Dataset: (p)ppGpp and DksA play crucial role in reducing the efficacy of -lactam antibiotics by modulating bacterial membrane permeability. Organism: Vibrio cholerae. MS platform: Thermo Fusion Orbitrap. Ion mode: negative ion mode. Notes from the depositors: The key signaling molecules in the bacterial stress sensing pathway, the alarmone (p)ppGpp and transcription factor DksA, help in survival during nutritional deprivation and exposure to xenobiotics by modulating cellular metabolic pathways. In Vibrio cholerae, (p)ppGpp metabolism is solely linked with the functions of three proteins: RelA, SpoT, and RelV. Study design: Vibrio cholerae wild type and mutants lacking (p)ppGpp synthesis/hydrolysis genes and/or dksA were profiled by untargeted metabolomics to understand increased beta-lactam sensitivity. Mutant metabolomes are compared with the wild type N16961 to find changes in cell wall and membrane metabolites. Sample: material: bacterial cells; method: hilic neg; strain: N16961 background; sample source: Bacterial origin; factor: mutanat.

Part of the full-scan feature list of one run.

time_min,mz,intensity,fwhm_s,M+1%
2.59,176.0023,1.5e4,7,-
2.59,135.0128,1.5e4,19,-
2.59,171.9469,1.4e4,14,-
2.59,135.0505,1.4e4,18,-
2.59,392.6528,9.6e3,25,-
2.59,153.0305,9.5e3,27,-
2.59,135.0164,8.1e3,19,-
2.59,487.1321,7.5e3,16,-
2.59,528.8445,7.5e3,14,-
2.59,300.7490,7.0e3,14,-
2.59,325.0655,6.1e3,14,-
2.59,366.1802,6.1e3,14,-
2.59,346.9283,5.0e3,12,-
2.62,132.0124,2.8e4,12,-
2.62,286.8911,2.2e4,19,-
2.62,244.0596,2.2e4,25,-
2.62,324.9865,2.0e4,23,-
2.62,230.1036,1.9e4,7,-
2.62,354.9688,1.7e4,18,-
2.62,360.9983,1.6e4,14,-
2.62,240.7933,1.3e4,25,-
2.62,267.0728,1.3e4,30,-
2.62,259.8164,8.6e3,12,-
2.62,358.8265,7.6e3,9,-
2.62,607.9989,7.5e3,18,-
2.62,502.8342,6.4e3,9,-
2.62,391.0211,5.9e3,7,-
2.62,301.0211,5.9e3,7,-
2.65,231.0446,6.3e4,9,-
2.65,286.1774,6.2e4,14,18
2.65,316.9950,4.2e4,20,-
2.65,266.9227,4.1e4,25,-
2.65,341.0394,3.0e4,21,-
2.65,110.0246,2.7e4,28,-
2.65,257.8192,2.4e4,18,-
2.65,185.0568,2.3e4,9,-
2.65,255.8221,2.2e4,18,-
2.65,322.9886,2.2e4,16,-
2.65,375.2754,1.4e4,34,-
2.65,322.1542,1.4e4,12,-
2.65,434.0044,1.3e4,25,-
2.65,292.9254,1.2e4,14,-
2.65,201.8021,1.1e4,28,-
2.65,244.7876,1.0e4,23,-
2.65,265.1197,9.7e3,7,-
2.65,283.8998,8.1e3,18,-
2.65,194.9869,7.5e3,14,-
2.65,609.9963,7.4e3,18,-
2.65,143.9784,7.1e3,16,-
2.65,213.1497,6.2e3,28,-
2.65,154.8686,4.9e3,11,-
2.68,379.1009,6.3e4,16,14
2.68,327.0238,5.2e4,16,12
2.68,309.0257,4.1e4,14,-
2.68,218.9927,3.5e4,14,-
2.68,155.8655,2.5e4,18,-
2.68,91.0035,2.1e4,23,-
2.68,390.9276,2.0e4,20,-
2.68,392.9249,1.6e4,18,-
2.68,417.0569,1.5e4,14,-
2.68,318.9920,1.4e4,20,-
2.68,202.9874,1.1e4,20,-
2.68,286.0683,9.9e3,21,-
2.68,490.9895,9.3e3,7,-
2.68,403.3068,8.6e3,27,-
2.68,356.8291,7.9e3,14,-
2.68,311.0498,7.1e3,9,-
2.68,400.9562,6.7e3,11,-
2.68,466.8573,6.6e3,7,-
2.71,128.9594,4.5e4,20,-
2.71,111.0450,1.7e4,9,-
2.71,312.0951,1.3e4,21,-
2.71,203.0187,8.1e3,14,-
2.71,405.0789,6.1e3,11,-
2.71,140.9859,5.8e3,11,-
2.71,325.0923,5.4e3,14,-
2.74,358.0547,5.2e4,7,-
2.74,372.0703,5.2e4,9,-
2.74,497.8883,4.7e4,9,-
2.74,199.8050,4.4e4,27,-
2.74,332.0520,3.8e4,9,-
2.74,316.1879,3.8e4,11,-
2.74,384.0027,3.1e4,7,-
2.74,405.9846,2.3e4,7,-
2.74,385.9997,1.7e4,7,-
2.74,499.8855,1.7e4,7,-
2.74,569.8237,1.6e4,7,-
2.74,436.9319,1.6e4,7,-
2.74,334.0490,1.4e4,11,-
2.74,481.9143,1.4e4,7,-
2.74,434.9352,1.3e4,9,-
2.74,645.7535,1.3e4,7,-
2.74,647.7512,9.7e3,9,-
2.74,408.1513,7.5e3,7,-
2.77,195.8108,6.5e4,34,-
2.77,374.0186,4.4e4,9,-
2.77,153.8685,3.7e4,20,-
2.77,495.8911,3.7e4,7,-
2.77,571.8207,2.5e4,7,-
2.77,573.8184,1.9e4,7,-
2.77,555.8468,1.7e4,7,-
2.77,425.9531,1.4e4,7,-
2.77,326.2087,1.0e4,11,-
2.77,479.9172,9.9e3,9,-
2.77,211.0824,9.3e3,25,-
2.77,354.0196,8.7e3,7,-
2.77,401.2409,7.2e3,12,-
2.80,118.9306,3.6e4,21,-
2.80,284.0542,3.0e4,7,-
2.80,155.0016,2.9e4,18,-
2.80,133.0141,2.1e4,23,-
2.80,390.2036,1.8e4,11,-
2.80,161.0091,1.6e4,34,-
2.80,185.0455,1.4e4,30,-
2.80,202.0723,1.3e4,11,-
2.80,266.0897,1.1e4,23,-
2.80,102.9567,8.6e3,16,-
2.80,325.0112,7.0e3,21,-
2.80,130.9574,5.8e3,14,-
2.80,248.1738,5.3e3,25,-
2.83,302.0663,5.6e4,9,-
2.83,99.0086,3.7e4,9,-
2.83,336.1584,3.5e4,7,-
2.83,88.0402,3.3e4,9,-
2.83,229.1558,3.0e4,7,-
2.83,387.2251,2.9e4,9,-
2.83,326.1108,2.8e4,28,-
2.83,87.0450,2.7e4,30,-
2.83,281.0548,1.6e4,14,-
2.83,100.0402,1.4e4,9,-
2.83,112.9879,1.3e4,74,-
2.83,213.1861,9.8e3,136,-
2.83,166.0801,9.6e3,21,-
2.86,357.2145,6.0e4,11,-
2.86,272.1618,5.3e4,7,-
2.86,261.1246,4.7e4,5,-
2.86,85.0293,4.3e4,14,-
2.86,197.0092,4.3e4,7,-
2.86,421.1102,3.7e4,9,-
2.86,199.0378,3.7e4,18,-
2.86,144.0301,3.6e4,11,-
2.86,485.2731,3.3e4,7,-
2.86,143.0349,2.8e4,9,-
2.86,126.0181,1.5e4,21,-
2.86,147.0297,1.3e4,11,-
2.86,251.1039,8.4e3,7,-
2.86,201.1133,8.4e3,12,-
2.89,359.1251,6.5e4,12,22
2.89,318.1672,6.1e4,7,-
2.89,315.1676,5.4e4,9,-
2.89,298.1774,5.3e4,7,-
2.89,304.1516,5.2e4,7,-
2.89,129.0192,5.1e4,12,-
2.89,453.1266,4.9e4,7,-
2.89,329.1832,4.9e4,7,-
2.89,171.0662,4.5e4,11,-
2.89,327.0947,4.5e4,7,-
2.89,345.1781,4.3e4,11,-
2.89,132.0301,4.1e4,7,-
2.89,324.1334,4.0e4,7,-
2.89,301.1519,4.0e4,7,-
2.89,221.0456,3.5e4,7,-
2.89,332.1617,3.4e4,11,-
2.89,328.1880,3.3e4,7,-
2.89,163.0611,3.1e4,18,-
2.89,219.9785,3.0e4,7,-
2.89,189.0404,2.7e4,11,-
2.89,151.0260,2.7e4,11,-
2.89,444.2465,2.7e4,7,-
2.89,314.1724,2.7e4,11,-
2.89,294.1228,2.6e4,5,-
2.89,292.1305,2.4e4,9,-
2.89,312.1931,2.2e4,7,-
2.89,99.0450,2.2e4,11,-
2.89,323.0345,2.1e4,12,-
2.89,199.9693,2.0e4,7,-
2.89,232.0827,1.7e4,7,-
2.89,245.0781,1.6e4,14,-
2.89,355.0883,1.5e4,7,-
2.89,156.0665,1.4e4,14,-
2.89,173.0455,1.3e4,11,-
2.89,332.0783,1.1e4,11,-
2.89,515.2835,9.3e3,9,-
2.89,96.0089,7.7e3,190,-
2.92,243.0277,5.3e4,11,-
2.92,372.2142,4.7e4,9,-
2.92,242.0436,4.3e4,7,-
2.92,225.0981,4.2e4,18,-
2.92,250.9732,3.5e4,14,-
2.92,165.0321,2.8e4,12,-
2.92,103.0035,2.8e4,25,-
2.92,173.0567,2.6e4,12,-
2.92,262.0392,2.4e4,9,-
2.92,507.2211,1.9e4,7,-
2.92,209.0126,1.7e4,7,-
2.92,173.0931,1.5e4,7,-
2.92,224.0565,1.5e4,9,-
2.92,178.9519,1.5e4,11,-
2.92,429.2357,1.4e4,11,-
2.92,164.0577,1.3e4,27,-
